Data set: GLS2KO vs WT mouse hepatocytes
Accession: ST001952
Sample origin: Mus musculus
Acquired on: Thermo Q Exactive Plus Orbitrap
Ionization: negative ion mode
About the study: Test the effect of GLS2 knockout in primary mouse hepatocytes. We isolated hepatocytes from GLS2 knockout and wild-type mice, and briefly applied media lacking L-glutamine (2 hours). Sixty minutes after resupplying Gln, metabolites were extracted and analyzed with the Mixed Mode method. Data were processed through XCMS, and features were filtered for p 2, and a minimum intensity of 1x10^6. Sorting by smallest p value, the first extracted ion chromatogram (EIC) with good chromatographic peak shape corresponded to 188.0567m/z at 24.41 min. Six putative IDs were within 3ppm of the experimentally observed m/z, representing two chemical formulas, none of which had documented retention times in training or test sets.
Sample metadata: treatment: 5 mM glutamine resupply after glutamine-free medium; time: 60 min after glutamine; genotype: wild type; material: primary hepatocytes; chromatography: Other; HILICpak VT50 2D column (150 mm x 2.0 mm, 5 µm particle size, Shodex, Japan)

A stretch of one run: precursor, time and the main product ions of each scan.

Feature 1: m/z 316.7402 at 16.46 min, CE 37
[316.7407, 100] [112.9859, 34] [126.9054, 22] [180.9722, 3] [282.1723, 2]
[84.8665, 2] [199.1471, 2] [77.1102, 2]

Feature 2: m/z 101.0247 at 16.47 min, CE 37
[84.9515, 100] [71.2411, 27]

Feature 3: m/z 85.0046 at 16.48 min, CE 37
[85.0047, 100] [60.8494, 51] [72.2531, 46]

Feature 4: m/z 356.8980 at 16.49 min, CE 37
[126.9053, 100] [226.9344, 6] [108.1595, 6] [77.3232, 4]

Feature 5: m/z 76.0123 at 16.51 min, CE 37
[76.0123, 100] [71.2633, 12]

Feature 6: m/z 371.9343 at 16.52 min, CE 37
[126.9055, 100]

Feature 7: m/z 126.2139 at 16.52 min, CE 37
[126.2169, 100] [109.8120, 77] [72.9539, 69] [97.7275, 64] [78.5685, 64]

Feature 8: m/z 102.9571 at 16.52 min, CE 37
[59.0138, 100] [57.0343, 5] [52.9242, 3]

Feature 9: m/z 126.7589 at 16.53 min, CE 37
[126.9054, 100] [127.0488, 1]

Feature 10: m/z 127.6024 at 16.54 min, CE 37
[88.3260, 100] [98.1698, 95] [81.4675, 94] [100.8055, 92] [52.2674, 89]

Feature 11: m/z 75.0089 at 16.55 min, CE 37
[75.0090, 100] [72.9934, 7]

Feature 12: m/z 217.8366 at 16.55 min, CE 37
[217.8367, 100] [126.9054, 53] [164.6368, 4] [191.6947, 3]

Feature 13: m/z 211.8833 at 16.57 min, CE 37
[126.9055, 100] [211.8836, 6] [61.9884, 5] [54.9727, 3] [82.8963, 3]

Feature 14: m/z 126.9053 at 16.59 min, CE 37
[126.9054, 100]

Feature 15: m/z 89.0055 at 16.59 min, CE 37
[73.2681, 100] [50.1703, 83] [69.6437, 83] [54.0159, 81]

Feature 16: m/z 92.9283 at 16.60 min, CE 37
[72.3108, 100] [63.8635, 99]

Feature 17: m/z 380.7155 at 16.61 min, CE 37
[126.9055, 100] [380.7157, 13]

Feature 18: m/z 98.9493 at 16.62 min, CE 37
[98.9494, 100] [82.9544, 4]

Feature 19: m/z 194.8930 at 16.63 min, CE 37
[126.9055, 100] [194.8933, 4]

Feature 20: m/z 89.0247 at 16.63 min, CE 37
[89.0245, 100] [66.9770, 62] [59.9403, 61]

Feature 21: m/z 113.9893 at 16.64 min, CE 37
[72.5111, 100] [54.5086, 56] [52.7781, 52]

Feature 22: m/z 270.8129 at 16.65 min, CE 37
[126.9055, 100]

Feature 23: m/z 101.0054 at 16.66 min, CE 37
[84.9515, 100] [101.0056, 25]

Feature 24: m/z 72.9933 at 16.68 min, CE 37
[72.9933, 100] [52.4937, 45] [58.3867, 43]

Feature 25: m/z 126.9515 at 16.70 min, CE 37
[126.9053, 100]

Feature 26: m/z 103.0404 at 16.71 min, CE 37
[59.0139, 100] [103.0402, 7]

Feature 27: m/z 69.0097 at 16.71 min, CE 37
[68.9959, 100]

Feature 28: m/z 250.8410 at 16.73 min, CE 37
[100.9464, 100] [250.8418, 16] [126.9053, 11]

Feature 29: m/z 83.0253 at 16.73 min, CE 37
[83.0253, 100] [72.6026, 7] [60.6506, 5] [76.7251, 5] [56.4038, 4]
[80.7009, 4] [51.5825, 4] [51.7485, 4] [51.3186, 4]

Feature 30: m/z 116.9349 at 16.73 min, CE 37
[116.9350, 100] [73.0297, 27] [57.1165, 5] [89.1788, 4] [53.5129, 4]

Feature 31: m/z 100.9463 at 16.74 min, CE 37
[100.9464, 100] [84.9515, 4]

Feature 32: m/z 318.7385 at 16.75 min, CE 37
[318.7382, 100] [126.9055, 37] [192.8493, 7] [124.4323, 7] [61.5444, 7]
[134.5188, 6] [142.7885, 6] [68.6112, 5] [73.5622, 5]

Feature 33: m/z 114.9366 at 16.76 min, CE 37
[114.9366, 100] [71.3351, 7] [97.3859, 5] [51.1599, 3] [56.5219, 2]
[109.6909, 2] [91.9525, 2] [50.6796, 2] [50.4729, 2]

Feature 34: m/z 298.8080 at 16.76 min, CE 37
[126.9054, 100] [72.2747, 37] [81.3860, 30] [72.2712, 29] [106.5700, 25]
[144.0816, 24] [112.2295, 23] [158.7699, 22]

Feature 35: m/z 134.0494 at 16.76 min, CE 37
[134.0477, 100] [107.0367, 28] [91.7978, 5] [84.5238, 4] [70.1073, 4]

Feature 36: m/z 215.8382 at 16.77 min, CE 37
[215.8384, 100] [126.9054, 47] [72.3974, 2] [61.1850, 2] [93.5682, 2]
[211.8500, 1] [64.6504, 1] [151.3995, 1] [52.4688, 1] [50.1063, 1]

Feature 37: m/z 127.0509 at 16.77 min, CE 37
[126.9054, 100] [127.0496, 1]

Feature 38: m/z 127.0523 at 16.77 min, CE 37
[126.9053, 100] [127.0517, 1]

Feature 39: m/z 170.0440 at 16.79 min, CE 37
[102.0563, 100] [146.9458, 4] [82.8203, 4] [69.8309, 4]

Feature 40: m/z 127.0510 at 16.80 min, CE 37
[126.9054, 100]

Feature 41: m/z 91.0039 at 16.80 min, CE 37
[72.3607, 100] [63.6340, 51]

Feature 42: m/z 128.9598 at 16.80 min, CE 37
[95.0242, 100] [93.7613, 93] [83.8732, 87] [63.9469, 84]

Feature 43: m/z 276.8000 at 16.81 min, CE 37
[126.9054, 100] [276.8003, 95]

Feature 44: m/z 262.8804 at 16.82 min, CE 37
[126.9053, 100] [194.8930, 29] [88.8932, 7] [101.9932, 7] [166.8209, 7]
[71.9142, 6] [97.9818, 6]

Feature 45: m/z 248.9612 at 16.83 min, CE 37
[98.9494, 100] [126.9055, 10] [112.9861, 9]

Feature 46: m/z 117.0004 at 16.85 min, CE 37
[73.0296, 100] [86.6282, 20] [74.4722, 16] [51.7857, 16] [84.3812, 15]
[52.6195, 14]

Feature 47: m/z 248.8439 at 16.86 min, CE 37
[98.9493, 100] [248.8443, 15] [126.9055, 13] [112.9861, 10]

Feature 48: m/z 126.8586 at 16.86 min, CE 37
[126.9054, 100] [127.0495, 1]

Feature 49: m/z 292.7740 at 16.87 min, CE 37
[126.9054, 100] [292.7741, 36]

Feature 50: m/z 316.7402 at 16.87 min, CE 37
[316.7406, 100] [112.9861, 49] [126.9058, 34] [72.0855, 5] [72.0889, 4]
[125.9799, 3] [161.0617, 3] [101.1195, 3]

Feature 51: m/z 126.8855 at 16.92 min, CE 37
[126.9054, 100]
